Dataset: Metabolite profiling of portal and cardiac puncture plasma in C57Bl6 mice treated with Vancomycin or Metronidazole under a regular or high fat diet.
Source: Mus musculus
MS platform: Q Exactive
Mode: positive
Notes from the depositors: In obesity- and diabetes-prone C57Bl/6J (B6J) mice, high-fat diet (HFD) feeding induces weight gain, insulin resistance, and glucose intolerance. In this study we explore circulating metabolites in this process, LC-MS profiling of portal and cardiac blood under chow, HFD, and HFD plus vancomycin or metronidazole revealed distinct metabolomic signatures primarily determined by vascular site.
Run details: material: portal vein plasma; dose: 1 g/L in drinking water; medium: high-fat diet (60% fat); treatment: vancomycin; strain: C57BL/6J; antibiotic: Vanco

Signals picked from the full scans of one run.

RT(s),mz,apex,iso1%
191,212.163,3.3e5,-
191,689.472,2.0e5,-
192,94.065,1.5e5,-
192,178.085,1.6e5,-
193,194.047,3.4e5,-
193,224.090,8.5e5,-
194,76.272,3.9e5,-
195,668.453,2.8e5,-
195,182.080,1.7e5,-
195,292.171,4.2e5,-
195,331.268,3.3e5,18
195,708.445,3.2e5,-
196,291.168,2.1e6,-
196,688.470,9.9e5,-
196,76.272,4.0e5,-
198,163.132,7.6e5,-
198,223.153,7.9e5,-
198,146.080,7.4e5,8
198,731.521,5.3e5,41
198,196.096,2.3e5,-
199,86.060,3.0e5,-
199,116.045,3.3e5,-
200,144.981,2.8e5,-
200,146.979,1.7e5,-
201,116.045,4.8e5,-
202,687.166,2.4e5,43
202,651.139,1.5e5,-
202,685.169,6.7e5,42
202,116.045,6.4e5,-
202,698.208,2.3e5,-
202,699.203,1.9e5,-
202,674.129,1.9e5,44
202,74.351,1.6e5,-
203,652.148,7.1e5,-
203,667.178,2.6e5,34
203,654.149,2.2e5,35
204,632.166,1.1e6,44
204,668.143,1.0e6,-
204,670.140,3.1e5,-
204,614.176,2.9e5,36
204,774.214,1.9e5,50
204,657.198,1.7e5,-
204,653.153,2.5e5,-
204,116.045,7.6e5,-
204,631.158,2.6e5,-
205,667.135,9.3e5,-
205,697.205,4.9e5,-
206,114.091,3.4e5,8
206,666.126,2.5e5,-
206,669.131,2.0e5,-
206,74.060,2.6e5,-
206,190.052,2.4e5,-
206,165.111,5.4e5,-
208,199.143,4.0e5,-
209,208.063,1.4e6,-
209,192.068,2.4e5,-
209,144.065,2.8e5,9
211,181.032,4.6e5,7
211,114.054,3.7e5,-
212,299.977,1.6e5,-
212,131.056,2.2e5,-
213,238.106,2.7e5,-
213,211.188,9.7e5,-
213,114.054,3.7e5,-
213,132.065,3.2e5,-
214,281.194,2.4e5,-
216,100.075,3.9e5,-
216,115.050,6.0e5,-
216,131.056,2.6e5,-
216,157.071,2.0e5,-
217,116.045,2.3e6,-
217,160.054,4.0e5,-
218,254.100,3.2e5,-
218,211.070,2.3e5,-
218,121.068,1.7e5,-
219,124.058,1.4e6,-
219,240.034,1.3e6,-
219,115.050,5.8e5,7
219,123.050,1.8e5,-
221,144.981,5.0e5,-
221,146.979,2.7e5,-
221,130.049,1.0e6,-
222,124.052,3.0e5,9
222,162.021,2.0e5,-
222,176.037,1.4e6,3
222,130.049,1.2e6,-
222,129.065,8.4e5,-
222,115.050,6.7e5,-
222,134.026,4.6e5,-
222,224.040,2.1e5,-
223,263.104,3.2e5,15
223,210.113,2.8e5,-
223,222.024,1.6e5,-
224,247.091,1.0e6,-
224,129.065,9.4e5,6
224,115.050,6.7e5,-
224,250.986,3.6e5,-
224,199.107,2.5e5,12
224,170.080,1.8e5,-
224,130.049,1.2e6,-
224,147.076,9.6e5,6
224,275.104,1.8e5,-
224,158.080,1.5e5,-
224,185.127,1.1e6,-
224,314.086,2.7e5,-
224,135.101,2.7e5,-
225,193.087,2.1e5,-
226,124.058,2.3e6,-
227,206.138,9.5e5,-
227,162.075,2.2e5,-
228,130.049,1.0e6,-
229,209.137,9.4e5,-
229,248.111,1.9e5,13
229,133.085,2.8e5,-
229,124.058,1.5e6,-
230,369.349,3.1e5,-
230,89.059,2.5e5,-
230,132.065,2.2e5,-
230,173.077,1.9e5,-
230,90.054,1.6e5,-
233,230.101,2.7e5,11
233,168.122,6.7e5,-
236,86.060,2.9e5,-
236,498.285,4.2e5,30
236,480.275,3.8e5,-
238,121.039,5.8e5,7
239,139.049,1.5e6,-
239,146.059,2.7e5,-
242,267.178,6.0e5,-
243,284.205,2.5e5,-
244,250.092,2.1e5,-
245,107.052,1.7e5,-
245,133.054,1.8e5,-
246,327.137,2.0e5,-
246,189.061,4.3e5,-
246,104.045,3.4e5,-
246,147.050,2.5e5,-
246,128.106,2.2e5,-
246,194.047,1.3e6,8
246,146.055,4.3e5,-
246,178.052,3.1e5,-
247,188.073,8.6e5,11
247,503.866,7.1e5,-
247,194.065,1.0e6,-
247,505.864,6.4e5,15
247,130.049,1.2e6,6
247,478.836,8.7e5,-
247,484.785,5.8e5,10
247,369.349,3.3e5,-
247,214.179,2.4e5,-
248,134.063,2.3e6,2
248,73.039,2.3e5,-
248,116.047,2.1e5,-
248,480.790,1.8e6,10
248,478.792,6.5e5,-
248,155.042,4.2e5,-
248,178.118,3.4e5,-
248,496.764,1.6e5,-
248,134.057,3.6e5,-
248,147.076,3.5e5,-
248,342.246,2.6e5,-
249,141.017,1.9e6,-
249,267.057,1.7e6,10
249,116.053,1.1e6,12
249,133.056,3.1e5,-
249,133.066,2.5e5,-
249,483.791,1.5e5,-
249,366.099,2.6e5,-
249,116.047,2.3e5,-
249,342.137,1.7e5,-
250,135.064,3.4e5,-
250,190.106,2.5e5,-
250,115.046,2.0e5,-
250,391.051,4.2e5,-
250,144.065,3.1e5,-
250,310.184,3.0e5,-
250,218.065,2.2e5,-
250,497.057,5.3e5,-
250,177.038,3.7e5,-
250,282.153,3.2e5,12
250,283.173,2.6e5,-
250,495.060,2.1e5,-
251,159.028,8.3e5,-
251,162.054,3.3e5,21
251,287.108,3.0e5,-
251,501.868,2.8e5,-
251,499.368,1.9e5,50
251,141.017,2.5e6,8
251,501.051,5.7e5,-
251,158.080,4.0e5,-
251,470.348,2.0e5,71
251,174.075,1.7e5,-
252,441.327,2.1e5,-
253,499.054,7.1e5,5
253,204.086,3.5e5,11
253,212.148,3.7e5,-
254,180.101,2.0e5,-
254,210.058,1.7e5,-
254,217.103,6.3e5,10
254,202.070,3.2e5,-
